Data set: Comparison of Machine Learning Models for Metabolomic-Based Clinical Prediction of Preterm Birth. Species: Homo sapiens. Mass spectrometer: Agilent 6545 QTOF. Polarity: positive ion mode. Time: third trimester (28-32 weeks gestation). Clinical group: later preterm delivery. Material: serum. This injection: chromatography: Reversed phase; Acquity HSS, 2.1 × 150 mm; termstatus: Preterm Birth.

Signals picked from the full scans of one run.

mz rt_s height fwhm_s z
186.956 168 8.3e2 94 -
295.126 169 1.2e3 11 -
224.126 169 1.5e3 6 -
334.172 170 2.8e3 5 1
185.042 170 1.2e3 6 -
226.105 170 1.0e3 10 -
176.070 170 7.1e2 7 -
216.123 170 1.1e3 4 -
321.141 171 4.2e3 6 1
185.078 171 3.4e3 7 -
307.161 171 1.7e3 5 -
240.083 171 1.0e3 8 -
147.052 171 5.9e3 7 1
299.159 171 1.7e3 6 1
165.052 171 9.2e2 12 -
218.174 171 1.5e3 3 -
104.008 171 9.6e2 54 -
320.157 172 4.6e3 5 -
158.027 172 3.5e3 4 -
171.062 172 3.3e3 5 -
197.078 173 5.4e3 5 -
201.073 173 5.3e3 5 1
182.078 173 2.0e3 6 -
123.091 173 1.5e3 24 -
221.089 173 9.0e2 23 -
167.067 173 5.3e3 5 -
215.088 173 3.1e3 5 1
170.079 173 1.6e3 7 -
224.089 173 1.4e3 8 -
152.107 173 1.0e3 5 -
68.993 174 4.4e3 143 -
133.099 174 8.0e2 5 -
106.004 174 7.9e2 109 -
130.065 174 8.9e2 10 -
84.959 174 2.8e3 167 -
200.071 174 2.6e3 4 -
158.002 174 2.0e3 130 -
212.128 174 1.6e3 11 -
289.124 174 1.6e3 4 -
228.085 174 1.0e3 5 -
156.102 175 7.3e2 5 -
302.146 175 2.5e3 5 -
255.083 175 2.1e3 10 -
222.079 175 3.7e3 4 -
259.074 175 2.1e3 4 -
184.169 176 2.0e3 4 -
219.053 177 1.6e3 4 -
117.540 177 1.4e3 4 -
296.064 177 7.8e2 4 -
164.068 177 3.9e3 6 1
233.077 177 1.8e3 4 -
212.148 178 1.2e3 5 -
116.070 178 2.3e3 6 -
273.093 179 1.6e3 5 -
239.137 179 5.3e3 9 -
379.710 179 3.4e3 3 2
125.107 179 1.3e3 5 -
242.100 179 1.3e3 8 -
155.068 179 9.4e2 12 -
138.053 180 2.8e3 6 -
181.047 180 1.1e3 7 -
188.031 180 9.2e2 5 -
192.026 180 9.0e2 5 -
395.177 180 8.5e2 5 -
228.120 180 2.0e3 4 -
271.078 180 7.7e2 5 -
195.062 180 1.6e3 7 -
95.012 180 7.7e2 5 -
231.083 181 3.9e3 4 1
437.310 181 2.2e3 4 1
180.063 181 2.0e3 15 -
178.123 181 7.7e2 27 -
249.159 181 2.2e3 5 1
147.030 181 2.0e3 75 -
305.119 181 1.2e3 6 -
249.063 181 1.1e3 4 -
170.044 181 7.3e2 6 -
289.124 182 1.7e3 5 -
163.033 182 9.5e2 12 -
223.105 182 8.9e2 2 -
111.043 182 7.1e2 5 -
203.088 182 2.1e3 7 -
218.137 182 2.1e3 3 -
207.023 182 8.4e2 3 -
232.154 183 2.8e3 5 1
101.949 183 1.2e3 52 -
167.067 184 3.2e3 6 -
61.007 184 1.1e3 27 -
204.159 184 1.0e3 3 -
170.117 184 4.3e3 3 1
238.106 184 1.6e3 4 -
230.071 184 7.9e2 5 -
257.098 185 5.1e3 5 1
176.073 185 3.5e3 5 1
171.099 185 3.1e3 3 -
215.088 185 3.0e3 5 -
279.130 185 1.7e3 9 -
201.073 185 4.5e3 5 1
140.068 185 4.5e3 11 -
185.078 185 4.2e3 5 1
130.526 185 2.1e3 3 -
151.039 185 1.6e3 4 -
156.037 185 7.9e2 4 -
227.052 185 1.8e3 5 -
110.012 185 1.3e3 5 -
271.040 185 1.2e3 3 -
212.093 185 1.1e3 13 -
293.146 185 1.1e3 4 -
409.243 185 7.6e2 6 -
337.172 186 1.2e3 10 1
239.088 186 1.1e3 8 -
189.074 186 9.5e2 6 -
320.164 186 9.3e2 18 -
465.244 186 8.4e2 5 -
261.120 186 4.5e3 13 1
144.101 186 1.5e3 5 -
169.096 186 1.3e3 3 -
235.105 186 8.3e2 5 -
184.094 186 1.4e3 7 -
387.198 186 7.1e2 8 -
186.112 187 1.1e3 4 -
194.117 187 9.3e2 6 -
165.052 187 8.8e2 7 -
199.094 187 4.9e3 8 1
201.109 187 2.8e3 4 1
235.079 187 9.0e2 5 -
172.133 188 5.6e3 4 1
319.135 188 1.1e3 6 -
124.075 188 9.0e2 4 -
251.055 189 2.1e3 3 -
87.028 189 1.7e3 4 -
194.079 189 1.3e3 7 -
282.130 189 9.1e2 6 -
219.053 189 5.0e3 5 1
170.081 189 1.6e3 4 -
107.541 189 1.3e3 5 -
200.127 189 1.3e3 4 -
133.051 189 1.0e3 5 -
204.159 189 1.8e3 3 -
224.127 189 1.1e3 5 -
224.089 190 1.8e3 10 -
144.080 190 7.2e2 6 -
210.074 190 8.9e2 15 -
263.135 190 7.3e2 4 -
173.080 191 2.3e3 5 -
69.994 191 8.2e2 35 -
149.057 191 7.4e2 4 -
235.054 191 8.8e2 4 -
227.138 191 4.3e3 4 1
258.206 191 9.4e2 6 -
168.100 192 2.2e3 4 -
242.100 192 1.5e3 6 -
287.109 192 3.8e3 4 1
146.117 192 2.0e3 4 -
108.044 192 1.1e3 4 -
100.112 192 1.1e3 4 -
193.083 192 9.3e2 5 -
319.162 193 5.2e3 17 -
185.128 193 3.6e3 3 -
247.114 193 2.2e3 5 -
126.055 193 1.7e3 3 -
231.083 193 4.1e3 5 1
348.188 193 8.5e2 4 -
208.094 193 3.3e3 11 -
221.089 193 2.8e3 4 -
142.086 193 1.0e3 5 -
214.143 194 1.4e3 4 -
143.070 195 1.8e3 4 -
165.052 195 1.1e3 3 -
111.043 195 9.7e2 4 -
334.172 195 1.3e3 5 -
324.159 195 7.5e2 10 -
276.143 196 2.3e3 4 -
283.164 196 2.2e3 11 -
249.064 196 1.7e3 4 -
102.033 196 1.6e3 3 -
182.138 196 1.1e3 3 -
103.075 196 9.4e2 4 -
290.146 196 8.8e2 4 -
165.112 196 5.0e3 3 -
169.017 196 2.4e3 5 -
140.107 196 1.0e3 4 -
105.525 196 9.8e2 5 -
201.073 196 5.5e3 5 1
153.052 196 1.9e3 5 -
472.681 196 1.7e3 3 -
113.059 196 7.8e2 4 -
323.156 197 4.8e3 10 -
144.102 197 3.8e3 4 1
175.034 197 3.5e3 5 -
491.655 197 3.3e3 4 2
944.356 197 1.5e3 3 1
966.338 197 1.5e3 3 1
131.036 197 1.2e3 4 -
261.064 197 9.7e2 5 -
335.156 197 1.4e3 5 1
244.128 197 1.4e3 4 -
189.075 198 2.8e3 3 -
273.130 198 2.3e3 8 1
171.099 198 8.2e2 4 -
238.104 198 1.3e3 8 -
164.068 198 1.2e3 9 -
258.169 198 3.2e3 4 1
250.104 198 2.3e3 4 1
191.092 199 3.6e3 4 -
235.055 199 8.3e2 3 -
270.125 199 8.2e2 6 -
582.297 199 2.1e3 5 1
197.128 199 1.4e3 3 -
152.070 199 7.1e2 7 -
226.110 199 7.1e2 4 -
179.085 200 1.2e3 3 -
222.112 200 9.7e2 10 -
192.098 200 7.4e2 4 -
225.073 200 4.5e3 7 1
180.101 200 1.4e3 4 -
199.058 200 2.4e3 7 -
136.111 200 9.0e2 8 -
254.099 200 7.6e2 5 -
139.074 201 9.1e2 3 -
167.996 201 8.9e2 3 -
378.198 201 7.7e2 3 -
127.075 201 3.9e3 4 -
242.070 201 9.1e2 4 -
145.086 201 8.2e2 3 -
89.530 201 7.5e2 4 -
207.060 201 4.2e3 4 1
245.099 201 2.4e3 4 -
277.116 201 1.8e3 7 1
247.048 201 1.8e3 3 -
349.138 201 8.3e2 6 -
109.064 201 7.5e2 4 -
367.148 202 5.1e3 6 1
432.209 202 4.0e3 4 1
269.120 202 1.8e3 9 -
351.151 202 1.7e3 7 -
241.068 202 5.8e3 4 -
243.183 202 5.3e3 3 2
334.172 202 2.4e3 3 1
163.034 202 2.4e3 4 -
196.094 202 1.2e3 8 -
485.356 202 1.2e3 4 1
254.138 202 1.1e3 9 -
260.149 202 7.2e2 6 -
184.097 202 3.0e3 3 -
367.182 202 2.7e3 4 1
202.108 202 1.7e3 3 -
170.081 202 1.4e3 3 -
425.188 202 1.4e3 3 -
237.073 202 9.4e2 4 -
446.225 202 7.8e2 3 -
156.102 202 7.4e2 8 -
418.193 202 7.3e2 5 -
395.177 203 1.6e3 4 1
437.310 203 1.3e3 3 1
321.141 203 3.4e3 3 1
120.080 203 1.6e3 5 -
194.079 203 1.6e3 3 -
299.158 203 1.5e3 4 -
189.123 203 1.0e3 3 -
316.162 203 1.0e3 6 -
298.095 203 7.6e2 3 -
178.084 204 2.2e3 15 -
358.181 204 8.1e2 3 -
152.107 204 7.1e2 5 -
323.100 204 1.3e3 4 -
294.148 204 9.7e2 5 -
249.156 204 7.3e2 4 -
239.148 204 5.5e3 3 1
139.051 204 2.2e3 3 -
330.143 204 1.9e3 3 1
256.174 204 1.5e3 3 -
201.109 205 2.9e3 6 -
233.089 205 1.7e3 4 -
223.143 205 1.6e3 4 -
117.091 205 1.1e3 2 -
73.064 205 2.0e3 3 -
145.017 205 1.6e3 3 -
548.378 205 9.7e2 9 -
154.075 205 8.4e2 2 -
291.176 205 7.8e2 2 -
219.053 205 4.0e3 4 1
87.028 205 2.2e3 3 -
89.059 205 1.6e3 4 -
133.051 205 1.4e3 3 -
107.541 205 1.2e3 3 -
111.043 206 1.8e3 3 -
126.090 206 1.0e3 4 -
569.290 206 9.9e2 4 1
144.101 206 2.2e3 3 -
172.133 206 1.8e3 3 -
167.002 206 1.4e3 4 -
173.018 206 1.3e3 4 -
247.114 206 1.1e3 9 -
151.039 206 1.0e3 4 -
117.102 206 2.9e3 3 -
346.174 206 1.3e3 6 -
180.063 206 1.2e3 7 -
241.154 206 1.2e3 4 -
266.138 206 7.3e2 4 -
200.127 207 2.1e3 4 -
130.526 207 1.5e3 4 -
693.365 207 9.5e2 3 -
478.250 207 4.7e3 5 1
267.133 207 1.9e3 4 -
221.169 207 9.7e2 5 2
462.219 207 9.1e2 9 -
203.053 207 5.7e3 5 -
379.182 207 1.8e3 4 1
420.208 207 9.3e2 6 -
406.193 207 8.7e2 3 -
531.277 207 7.6e2 6 -
275.109 208 5.3e3 3 1
249.061 208 2.8e3 4 1
323.156 208 1.5e3 4 1
122.026 208 7.6e2 4 -
409.186 208 4.8e3 3 1
143.072 208 4.4e3 4 -
130.065 208 4.1e3 4 1
302.146 208 2.9e3 3 -
142.065 208 2.6e3 4 -
195.063 208 2.5e3 4 -
228.083 208 1.3e3 3 -
335.090 208 7.9e2 4 -
243.044 208 7.4e2 4 -
447.132 208 7.4e2 3 -
226.108 208 7.4e2 4 -
117.057 208 3.4e3 4 -
115.054 208 2.3e3 3 -
91.054 208 2.0e3 4 -
160.075 208 1.9e3 4 -
289.048 208 1.2e3 4 -
635.323 208 1.2e3 4 1
432.219 209 1.9e3 2 -
270.096 209 1.2e3 4 -
266.099 209 1.1e3 4 -
301.125 209 2.8e3 4 1
206.079 209 1.3e3 5 -
256.115 209 8.4e2 6 -
401.214 209 8.1e2 4 -
305.153 209 5.2e3 3 -
515.282 209 2.4e3 3 1
238.106 209 2.3e3 4 1
617.313 209 2.2e3 12 1
321.149 209 1.3e3 6 -
498.267 209 9.4e2 8 -
464.235 210 2.4e3 4 1
200.090 210 2.2e3 5 -
114.091 210 1.4e3 5 -
338.133 210 9.0e2 3 -
172.052 211 4.2e3 3 1
299.113 211 1.3e3 4 -
269.099 211 3.5e3 4 -
315.140 211 1.7e3 12 -
240.122 211 4.4e3 4 -
259.114 211 1.9e3 7 -
237.159 211 1.6e3 3 -
168.064 211 1.6e3 5 -
262.104 211 1.3e3 4 -
111.080 211 8.6e2 4 -
233.062 212 1.8e3 3 -
189.123 212 1.7e3 3 -
602.313 212 9.1e2 4 -
209.137 212 8.2e2 3 -
102.091 212 1.2e3 4 -
177.051 212 1.1e3 6 -
115.075 212 1.1e3 4 -
173.107 212 1.1e3 3 -
258.108 212 8.3e2 5 -
199.156 212 1.3e3 3 2
144.174 213 5.3e3 4 1
506.245 213 5.1e3 8 1
283.114 213 1.0e3 10 -
388.182 213 1.0e3 5 -
167.067 213 2.6e3 4 -
197.128 213 2.5e3 5 1
556.308 213 1.3e3 3 1
153.091 213 9.1e2 5 -
575.302 213 8.5e2 4 -
404.214 214 5.5e3 6 1
337.172 214 2.4e3 4 1
171.062 214 1.4e3 4 -
261.143 214 4.1e3 3 1
240.158 214 8.9e2 3 -
331.135 214 7.5e2 11 -
261.124 214 4.4e3 3 1
113.059 214 3.7e3 4 -
153.052 214 3.6e3 4 1
105.525 214 3.1e3 4 -
305.096 214 1.8e3 2 -
299.145 214 1.5e3 6 -
96.520 214 1.3e3 4 -
150.044 214 1.2e3 2 -
103.590 214 1.1e3 3 -
210.043 214 1.1e3 4 -
327.077 214 1.1e3 3 -
291.132 214 1.1e3 7 -
582.297 214 9.0e2 3 -
195.149 214 7.2e2 3 -
151.032 215 4.4e3 4 -
